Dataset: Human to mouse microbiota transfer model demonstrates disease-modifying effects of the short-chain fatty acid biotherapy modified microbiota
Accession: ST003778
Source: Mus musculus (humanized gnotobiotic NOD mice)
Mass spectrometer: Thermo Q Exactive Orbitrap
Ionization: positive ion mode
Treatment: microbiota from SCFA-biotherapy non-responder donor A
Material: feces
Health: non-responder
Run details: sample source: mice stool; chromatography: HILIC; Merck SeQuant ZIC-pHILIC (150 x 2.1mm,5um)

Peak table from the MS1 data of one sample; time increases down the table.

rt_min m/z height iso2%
19.36 294.1818 2.1e6 -
19.42 253.1748 1.1e6 -
19.46 351.1557 1.0e6 -
19.49 250.1654 2.6e6 -
19.49 167.1184 1.9e6 -
19.55 233.1613 1.0e6 -
19.57 354.1552 1.5e6 -
19.57 296.1972 1.4e6 -
19.57 359.1966 1.3e6 -
19.60 409.1972 3.9e6 -
19.60 339.1549 1.4e6 -
19.61 161.1289 1.8e6 -
19.63 276.7284 1.1e6 -
19.68 345.1816 1.3e6 -
19.69 410.2008 1.0e6 -
19.74 265.1550 1.3e6 -
19.74 196.1169 1.0e6 -
19.77 128.1072 5.0e6 -
19.77 148.0971 2.7e6 -
19.77 234.1101 2.2e6 -
19.79 309.1814 1.3e6 -
19.80 273.1567 1.3e6 -
19.82 341.2630 3.9e6 -
19.83 213.1352 1.2e6 -
19.87 271.1656 2.8e6 -
19.87 274.1407 2.3e6 -
19.87 280.1398 1.8e6 -
19.87 128.9537 1.3e6 -
19.88 238.1644 2.0e6 -
19.88 288.1710 1.7e6 -
19.88 260.1971 1.6e6 -
19.88 338.2078 1.3e6 -
19.88 237.1240 1.1e6 -
19.88 351.2509 1.1e6 -
19.88 368.2181 1.0e6 -
19.91 136.0971 1.4e6 -
19.93 302.1870 1.4e6 -
19.93 290.1507 1.1e6 -
19.93 335.1605 9.9e5 -
19.94 428.2150 2.8e6 -
19.94 308.1974 1.8e6 -
19.94 228.1698 1.2e6 -
19.94 145.1202 1.0e6 -
19.94 394.2283 9.9e5 -
19.96 260.1495 4.2e6 -
19.96 288.2288 2.5e6 -
19.96 326.2080 1.4e6 -
19.96 149.0237 1.0e6 -
19.99 305.1712 1.1e6 -
20.01 342.2109 3.0e6 -
20.01 139.1233 1.0e6 -
20.04 329.1708 2.3e6 -
20.06 147.1131 1.8e6 -
20.06 267.1346 1.6e6 -
20.07 207.1135 2.9e6 -
20.07 256.1659 2.3e6 -
20.09 393.2251 3.8e6 -
20.10 206.1393 2.7e6 -
20.13 357.1789 2.2e6 -
20.15 246.1345 1.7e6 -
20.17 370.2338 5.2e6 -
20.17 348.1922 4.0e6 -
20.17 137.6102 2.1e6 -
20.17 292.1874 1.2e6 -
20.17 334.2130 1.2e6 -
20.17 537.2453 1.2e6 -
20.18 179.0926 1.0e6 -
20.20 393.1695 3.6e6 -
20.20 272.1973 1.2e6 -
20.20 471.2206 1.2e6 -
20.21 254.6480 1.1e6 -
20.21 324.1449 1.0e6 -
20.26 380.1819 3.9e6 -
20.26 465.2716 3.0e6 -
20.26 303.1673 1.8e6 -
20.26 137.1076 1.7e6 -
20.26 374.2041 1.3e6 -
20.28 392.2183 3.1e6 -
20.28 264.1713 2.3e6 -
20.28 336.1922 2.1e6 -
20.28 337.1759 1.9e6 -
20.28 215.6555 1.6e6 -
20.28 299.1428 1.4e6 -
20.28 306.1816 1.4e6 -
20.28 258.1339 1.4e6 -
20.28 374.2370 1.3e6 -
20.28 449.2407 1.3e6 -
20.28 331.1864 1.3e6 -
20.28 155.1182 1.3e6 -
20.28 425.2143 1.0e6 -
20.29 263.1609 1.3e6 -
20.31 227.1503 1.2e6 -
20.31 346.2090 1.2e6 -
20.32 282.1817 4.1e6 -
20.32 324.1654 1.1e6 -
20.34 342.2025 5.2e6 -
20.36 286.1766 1.1e6 -
20.37 301.1761 2.1e6 -
20.37 179.1184 2.0e6 -
20.37 292.1519 1.6e6 -
20.37 367.1861 1.6e6 -
20.39 280.1658 2.4e6 -
20.39 325.1761 1.6e6 -
20.39 149.1077 1.4e6 -
20.39 394.1978 9.9e5 -
20.40 373.1733 2.2e6 -
20.40 424.2086 1.2e6 -
20.42 326.1704 1.3e6 -
20.44 239.1579 2.2e6 -
20.44 338.1463 1.5e6 -
20.44 418.2198 1.3e6 -
20.45 312.1918 3.0e6 -
20.45 445.2418 1.6e6 -
20.45 391.2343 1.4e6 -
20.45 395.2018 1.1e6 -
20.47 294.6774 1.1e6 -
20.48 295.1657 1.8e6 -
20.51 340.1877 2.0e6 -
20.51 125.1075 1.0e6 -
20.53 254.1590 5.0e6 -
20.53 232.0973 1.5e6 -
20.53 402.2349 1.1e6 -
20.55 327.1915 3.8e6 -
20.55 201.1239 2.8e6 -
20.55 240.1435 2.7e6 -
20.55 296.1612 2.0e6 -
20.55 366.2021 1.5e6 -
20.55 218.1392 1.2e6 -
20.56 153.1026 3.4e6 -
20.56 224.1291 2.6e6 -
20.56 276.1707 1.3e6 -
20.58 356.1822 2.5e6 -
20.58 398.2283 2.0e6 -
20.58 293.1611 1.6e6 -
20.58 357.2500 1.1e6 -
20.59 437.2037 3.7e6 -
20.59 383.2290 2.1e6 -
20.59 217.1551 1.8e6 -
20.59 333.1779 1.0e6 -
20.61 359.1629 1.8e6 -
20.63 384.2126 3.4e6 -
20.63 404.2508 1.6e6 -
20.63 451.2559 1.2e6 -
20.64 272.1725 1.1e6 -
20.66 283.1656 4.5e6 -
20.66 251.1396 3.1e6 -
20.66 377.2187 2.4e6 -
20.66 342.1558 9.9e5 -
20.67 367.2343 3.9e6 -
20.67 364.1869 2.7e6 -
20.67 310.1766 2.5e6 -
20.67 302.1714 2.3e6 -
20.67 407.2292 2.3e6 -
20.67 387.2494 1.0e6 -
20.69 224.1482 2.3e6 -
20.69 243.1705 1.1e6 -
20.70 341.2191 3.8e6 -
20.72 281.1501 2.4e6 -
20.74 132.1214 5.0e6 -
20.74 298.1757 4.4e6 -
20.74 345.1656 3.3e6 -
20.74 372.2130 3.2e6 -
20.74 324.1913 2.7e6 -
20.74 322.1764 2.2e6 -
20.74 116.1072 1.8e6 -
20.74 316.1871 1.3e6 -
20.74 306.1339 1.0e6 -
20.75 250.1555 2.5e6 -
20.75 371.1812 2.4e6 -
20.75 290.1717 1.0e6 -
20.77 175.1446 4.4e6 -
20.77 401.2516 2.6e6 -
20.78 258.1556 4.6e6 -
20.78 355.1866 2.2e6 -
20.78 333.1789 1.2e6 -
20.78 481.2146 1.2e6 -
20.80 416.2066 3.8e6 -
20.80 411.2357 2.1e6 -
20.80 332.1696 1.7e6 -
20.82 316.1612 2.3e6 -
20.82 287.6695 2.3e6 -
20.82 353.1707 1.9e6 -
20.82 117.1024 1.4e6 -
20.82 200.1399 1.4e6 -
20.82 413.2507 1.2e6 -
20.82 385.1967 1.1e6 -
20.83 249.1449 9.9e5 -
20.85 357.2250 2.4e6 -
20.86 165.1027 2.8e6 -
20.86 381.1650 1.2e6 -
20.86 369.1654 1.2e6 -
20.86 100.0758 1.1e6 -
20.86 289.1663 1.0e6 -
20.88 298.1899 3.9e6 -
20.88 278.1866 1.5e6 -
20.88 314.1602 1.1e6 -
20.91 123.0918 4.4e6 -
20.91 369.1378 2.1e6 -
20.91 403.2073 1.4e6 -
20.91 371.1364 1.3e6 -
20.91 431.2600 1.0e6 -
20.92 270.1437 3.9e6 -
20.92 352.1869 3.7e6 -
20.92 527.2361 1.9e6 -
20.94 402.2233 2.1e6 -
20.94 370.1974 1.8e6 -
20.94 291.1571 1.7e6 -
20.94 255.6560 1.4e6 -
20.94 464.2354 1.3e6 -
20.94 265.1187 1.3e6 -
20.94 272.1610 1.2e6 -
20.96 266.1898 3.0e6 -
20.96 399.1753 2.7e6 -
20.96 301.1880 1.1e6 -
20.97 302.1433 1.2e6 -
20.99 362.2040 3.4e6 -
20.99 442.2191 1.0e6 -
21.00 341.1712 5.0e6 12
21.00 384.2256 3.4e6 -
21.00 471.2199 3.2e6 -
21.00 444.2345 1.3e6 -
21.02 224.1403 1.4e6 -
21.02 303.1682 1.2e6 -
21.02 455.2437 1.1e6 -
21.02 391.2137 1.1e6 -
21.03 244.1544 1.2e6 -
21.05 373.1972 4.4e6 -
21.05 429.2461 2.0e6 -
21.08 419.2226 2.5e6 -
21.10 297.1448 3.4e6 -
21.10 309.1663 1.9e6 -
21.10 232.1660 1.2e6 -
21.10 263.1391 1.1e6 -
21.11 435.1983 1.3e6 -
21.11 409.1639 1.1e6 -
21.13 209.1290 5.1e6 -
21.13 262.1554 3.8e6 -
21.13 130.0866 2.2e6 -
21.13 405.1872 1.6e6 -
21.13 426.2014 1.1e6 -
21.13 308.1612 1.1e6 -
21.14 375.1754 2.6e6 -
21.14 325.1886 2.2e6 -
21.14 215.1290 1.8e6 -
21.14 283.1292 1.0e6 -
21.16 374.1930 3.2e6 -
21.16 147.1132 2.2e6 -
21.16 244.1655 1.8e6 -
21.17 317.0977 2.0e6 -
21.17 239.1649 1.8e6 -
21.17 213.1452 1.3e6 -
21.17 134.1178 1.3e6 -
21.17 118.0865 1.2e6 -
21.19 340.1873 3.9e6 -
21.19 425.1917 3.2e6 -
21.19 166.1078 2.2e6 -
21.19 324.1570 1.9e6 -
21.19 239.1064 1.3e6 -
21.19 286.6616 1.1e6 -
21.21 327.1554 3.4e6 -
21.21 279.1549 2.5e6 -
21.21 273.1565 1.0e6 -
21.22 383.1938 4.9e6 -
21.22 398.1924 4.6e6 -
21.22 359.1817 3.6e6 -
21.22 136.0971 3.6e6 -
21.22 345.1855 3.0e6 -
21.22 106.0864 2.5e6 -
21.22 377.1917 1.7e6 -
21.22 125.0382 1.1e6 -
21.24 368.1820 2.9e6 -
21.24 386.1921 2.2e6 -
21.25 347.1942 3.7e6 -
21.25 348.1656 1.1e6 -
21.27 296.1609 2.5e6 -
21.29 287.2447 2.2e6 -
21.29 275.1511 1.3e6 -
21.30 97.9915 4.9e6 -
21.30 416.1544 3.8e6 -
21.30 357.1656 2.0e6 -
21.30 525.2304 1.4e6 -
21.30 155.1182 1.2e6 -
21.30 228.1235 1.2e6 -
21.32 404.2030 1.5e6 -
21.33 437.2250 2.9e6 -
21.33 252.1344 2.3e6 -
21.33 480.2308 1.1e6 -
21.35 442.1993 2.0e6 -
21.36 202.1444 1.8e6 -
21.38 437.1403 3.7e6 -
21.38 331.1498 3.2e6 -
21.38 330.1751 2.9e6 -
21.38 495.2196 2.9e6 -
21.38 417.1587 1.2e6 -
21.38 260.1972 1.1e6 -
21.38 467.1510 1.1e6 -
21.43 133.0974 3.7e6 -
21.43 191.1396 1.2e6 -
21.44 415.1717 3.9e6 -
21.44 465.2092 3.8e6 -
21.44 116.0708 2.9e6 -
21.44 327.2033 2.4e6 -
21.44 259.1407 2.1e6 -
21.44 407.2032 2.0e6 -
21.46 389.1927 3.8e6 -
21.46 132.1022 2.0e6 -
21.46 359.1619 1.5e6 -
21.46 141.1138 1.5e6 -
21.46 341.1340 1.2e6 -
21.46 229.1550 1.1e6 -
21.46 214.1555 1.1e6 -
21.47 236.1762 2.2e6 -
21.47 454.2037 2.1e6 -
21.47 156.1499 1.7e6 -
21.47 448.2087 1.5e6 -
21.47 421.1823 1.2e6 -
21.49 280.1294 1.1e6 -
21.50 303.2127 1.5e6 -
21.52 282.1560 3.4e6 -
21.52 195.1135 2.0e6 -
21.52 229.1664 1.8e6 -
21.52 363.1533 1.2e6 -
21.54 406.1333 2.4e6 -
21.54 390.1883 2.2e6 -
21.54 311.1414 2.1e6 -
21.54 330.1548 2.1e6 -
21.54 387.1762 1.7e6 -
21.54 419.2150 1.1e6 -
21.54 259.1767 1.0e6 -
21.54 194.1392 9.9e5 -
21.55 345.1660 4.6e6 -
21.55 164.1286 4.1e6 -
21.55 237.1239 1.5e6 -
21.57 329.1521 4.5e6 -
21.57 303.1916 2.3e6 -
21.58 238.1357 2.9e6 -
21.58 303.1192 2.5e6 -
21.58 303.2023 1.0e6 -
21.60 162.0765 3.3e6 -
21.60 393.1876 2.4e6 -
21.60 303.1268 1.7e6 -
21.60 328.1555 1.3e6 -
21.63 343.1985 4.3e6 -
21.63 122.0813 3.7e6 -
21.63 252.1347 2.1e6 -
21.63 325.1397 1.3e6 -
21.63 167.1183 1.0e6 -
21.65 180.1024 1.1e6 -
21.66 409.1821 1.3e6 -
21.68 274.1398 4.9e6 -
21.68 481.2039 4.8e6 7
21.68 260.1497 3.9e6 -
21.68 511.2151 1.2e6 -
21.68 192.6164 1.2e6 -
21.69 423.1982 4.0e6 -
21.69 211.1447 1.5e6 -
21.69 272.1495 1.0e6 -
21.71 266.1241 1.2e6 -
21.72 354.1819 3.0e6 -
21.72 254.1504 2.5e6 -
21.72 144.1023 1.0e6 -
21.76 249.1602 1.1e6 -
21.79 181.1341 2.0e6 -
21.79 270.1340 1.7e6 -
21.79 432.1495 1.1e6 -
21.80 276.1562 5.1e6 -
21.80 152.0921 2.6e6 -
21.82 117.1025 2.0e6 -
21.82 318.1544 1.5e6 -
21.84 332.1710 1.4e6 -
21.85 214.1083 2.4e6 -
21.92 97.9915 4.5e6 -
21.92 135.0920 1.9e6 -
21.92 162.9295 1.0e6 -
21.93 453.1352 1.8e6 -
21.95 189.1352 1.8e6 -
21.95 302.1604 1.0e6 -
21.96 319.1194 1.2e6 -
21.98 159.1132 1.1e6 -
22.00 139.0182 3.9e6 -
22.00 327.1364 1.7e6 -
22.00 206.1393 1.3e6 -
22.00 154.0867 1.1e6 -
22.01 345.1470 3.2e6 -
22.01 271.1289 1.4e6 -
22.01 216.1237 1.4e6 -
22.01 304.1505 1.1e6 -
22.03 319.1897 1.3e6 -
22.04 422.1283 2.0e6 -
22.11 439.1931 3.8e6 -
22.11 337.1723 1.9e6 -
22.14 244.1185 1.2e6 -
22.15 275.1720 2.0e6 -
22.19 191.1032 2.0e6 -
22.19 294.1670 1.0e6 -
22.20 97.9915 4.4e6 -
22.20 247.1294 4.3e6 -
22.20 146.1655 3.8e6 -
22.20 169.0953 3.3e6 -
22.20 358.2009 2.0e6 -
